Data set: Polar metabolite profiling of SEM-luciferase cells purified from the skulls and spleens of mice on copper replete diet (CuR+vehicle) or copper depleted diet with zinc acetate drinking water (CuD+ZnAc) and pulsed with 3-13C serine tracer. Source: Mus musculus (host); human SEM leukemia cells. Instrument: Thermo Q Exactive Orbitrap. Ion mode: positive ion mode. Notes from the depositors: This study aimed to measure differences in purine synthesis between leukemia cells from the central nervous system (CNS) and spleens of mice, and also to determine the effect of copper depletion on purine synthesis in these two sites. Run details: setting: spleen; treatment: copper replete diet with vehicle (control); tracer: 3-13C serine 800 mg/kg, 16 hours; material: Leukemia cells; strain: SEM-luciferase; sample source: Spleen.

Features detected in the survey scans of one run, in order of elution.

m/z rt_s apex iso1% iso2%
118.077 368 4.3e5 - -
121.081 368 3.9e5 - -
270.066 368 3.9e5 - -
636.007 368 3.7e5 - -
384.168 368 3.5e5 - -
439.076 368 3.4e5 - -
172.060 368 3.1e5 - -
338.120 368 3.0e5 - -
366.987 368 3.0e5 - -
146.026 368 2.6e5 - -
542.926 368 2.5e5 - -
780.447 368 2.0e5 - -
327.153 368 2.0e5 - -
196.036 368 1.9e5 - -
208.062 368 1.8e5 - -
372.157 368 1.6e5 - -
461.181 368 1.6e5 - -
358.181 368 1.4e5 - -
559.965 368 1.4e5 - -
357.065 368 1.2e5 - -
244.088 369 1.6e6 13 -
206.100 369 1.5e6 - -
189.086 369 1.3e6 - -
261.137 369 7.5e5 - -
270.137 369 5.0e5 - -
779.488 369 4.3e5 - -
289.046 369 4.2e5 - -
190.107 369 2.7e5 - -
217.079 369 2.4e5 - -
347.081 369 2.1e5 - -
187.071 369 1.6e5 - -
106.049 369 1.5e5 - -
174.075 369 1.4e5 - -
217.115 370 1.3e6 - -
139.050 370 1.1e6 - -
187.107 370 1.1e6 - -
247.123 370 5.7e5 - -
157.060 370 4.5e5 - -
238.070 370 4.2e5 - -
227.111 370 2.7e5 - -
159.076 370 2.7e5 - -
158.026 370 2.4e5 - -
192.086 370 2.0e5 - -
463.063 371 1.1e6 - -
457.086 371 7.5e5 - -
350.961 371 6.5e5 - -
955.318 371 5.6e5 62 -
221.089 371 5.3e5 - -
289.063 371 4.9e5 - -
384.134 371 4.3e5 - -
176.992 371 3.6e5 - -
343.243 371 3.3e5 - -
380.136 371 3.2e5 - -
114.055 371 3.1e5 - -
480.086 371 3.1e5 - -
278.078 371 3.1e5 - -
485.042 371 2.9e5 - -
424.067 371 2.8e5 - -
314.111 371 2.4e5 - -
154.049 371 2.3e5 - -
144.157 371 2.0e5 - -
375.073 371 1.8e5 - -
310.099 371 1.7e5 - -
318.068 371 1.5e5 - -
158.080 371 1.5e5 - -
420.175 371 1.4e5 - -
442.074 372 9.0e5 - -
184.180 372 8.2e5 - -
182.071 372 5.8e5 - -
152.037 372 4.8e5 - -
75.075 372 4.0e5 - -
359.237 372 3.7e5 - -
263.081 372 3.6e5 - -
363.075 372 2.7e5 - -
772.589 372 2.7e5 - -
247.160 372 2.7e5 - -
219.016 372 2.6e5 - -
98.984 372 2.2e5 - -
348.054 372 2.2e5 - -
117.102 372 2.2e5 - -
824.118 372 2.1e5 - -
441.078 372 2.1e5 - -
156.065 372 2.0e5 - -
84.044 372 2.0e5 - -
177.086 372 2.0e5 - -
164.073 372 1.8e5 - -
243.128 372 1.6e5 - -
126.054 372 1.6e5 - -
147.076 372 1.5e5 - -
424.082 372 1.5e5 - -
322.063 373 1.3e6 - -
126.102 373 4.5e5 - -
306.252 373 3.6e5 - -
768.522 373 3.4e5 - -
149.044 373 3.1e5 - -
225.084 373 2.5e5 - -
247.082 373 2.2e5 - -
203.066 373 1.6e5 - -
133.079 373 1.6e5 - -
186.112 373 1.5e5 - -
116.067 374 1.2e6 - -
160.096 374 6.2e5 - -
808.553 374 6.0e5 - -
783.541 374 5.8e5 - -
367.031 374 4.2e5 - -
281.130 374 4.1e5 - -
499.037 374 4.0e5 - -
116.078 374 3.7e5 - -
113.023 374 3.7e5 - -
107.049 374 3.1e5 - -
227.100 374 2.6e5 - -
142.086 374 2.1e5 - -
447.030 374 1.9e5 - -
162.008 374 1.8e5 - -
191.104 376 1.4e6 - -
171.089 376 6.0e5 - -
501.360 376 5.4e5 33 -
768.558 376 3.5e5 - -
156.149 376 3.3e5 - -
219.131 376 2.3e5 - -
815.434 376 2.2e5 - -
159.148 376 2.1e5 - -
91.713 376 1.8e5 - -
720.557 376 1.7e5 - -
135.101 376 1.5e5 - -
121.064 377 1.4e6 - -
308.122 377 1.2e6 - -
197.044 377 9.6e5 - -
130.067 377 9.1e5 - -
454.151 377 6.5e5 - -
319.050 377 6.2e5 - -
162.104 377 6.1e5 - -
213.096 377 4.9e5 - -
91.054 377 4.1e5 - -
183.028 377 4.0e5 - -
702.979 377 3.8e5 - -
796.589 377 3.7e5 - -
326.071 377 2.8e5 - -
95.049 377 2.8e5 - -
144.096 377 2.7e5 - -
294.106 377 2.6e5 - -
288.193 377 2.5e5 - -
665.431 377 2.4e5 - -
260.189 377 2.2e5 - -
168.157 377 2.0e5 - -
157.133 377 1.8e5 - -
87.399 377 1.7e5 - -
71.938 377 1.6e5 - -
87.398 377 1.6e5 - -
77.038 377 1.5e5 - -
353.308 377 1.4e5 - -
279.061 378 7.1e5 - -
115.123 378 6.9e5 - -
156.073 378 6.1e5 - -
183.077 378 5.8e5 - -
301.041 378 4.4e5 - -
704.545 378 4.2e5 - -
156.076 378 4.2e5 - -
125.070 378 4.2e5 - -
301.020 378 4.1e5 - -
223.104 378 4.1e5 - -
142.095 378 4.0e5 - -
230.109 378 3.8e5 - -
458.281 378 3.7e5 - -
834.570 378 3.7e5 - -
400.284 378 3.7e5 - -
206.079 378 3.6e5 - -
141.018 378 3.4e5 - -
417.187 378 3.2e5 - -
173.081 378 3.0e5 - -
164.070 378 3.0e5 - -
555.079 378 2.8e5 - -
746.536 378 2.6e5 - -
752.527 378 2.6e5 - -
790.590 378 2.3e5 - -
273.246 378 2.1e5 - -
357.197 378 2.0e5 - -
197.137 378 1.7e5 - -
227.052 379 1.4e6 - -
127.075 379 6.1e5 - -
209.043 379 5.8e5 - -
137.059 379 5.7e5 - -
224.056 379 4.6e5 - -
269.032 379 4.5e5 - -
226.042 379 3.9e5 - -
814.431 379 3.8e5 - -
173.044 379 3.1e5 - -
569.075 379 2.4e5 - -
173.201 379 2.1e5 - -
95.060 379 2.0e5 - -
71.938 379 1.7e5 - -
261.053 380 1.0e6 - -
734.536 380 6.6e5 - -
146.980 380 5.0e5 - -
396.177 380 2.9e5 - -
370.149 380 2.2e5 - -
261.060 380 1.6e5 - -
162.103 381 1.2e6 - -
347.081 381 1.4e5 - -
209.152 382 2.8e5 - -
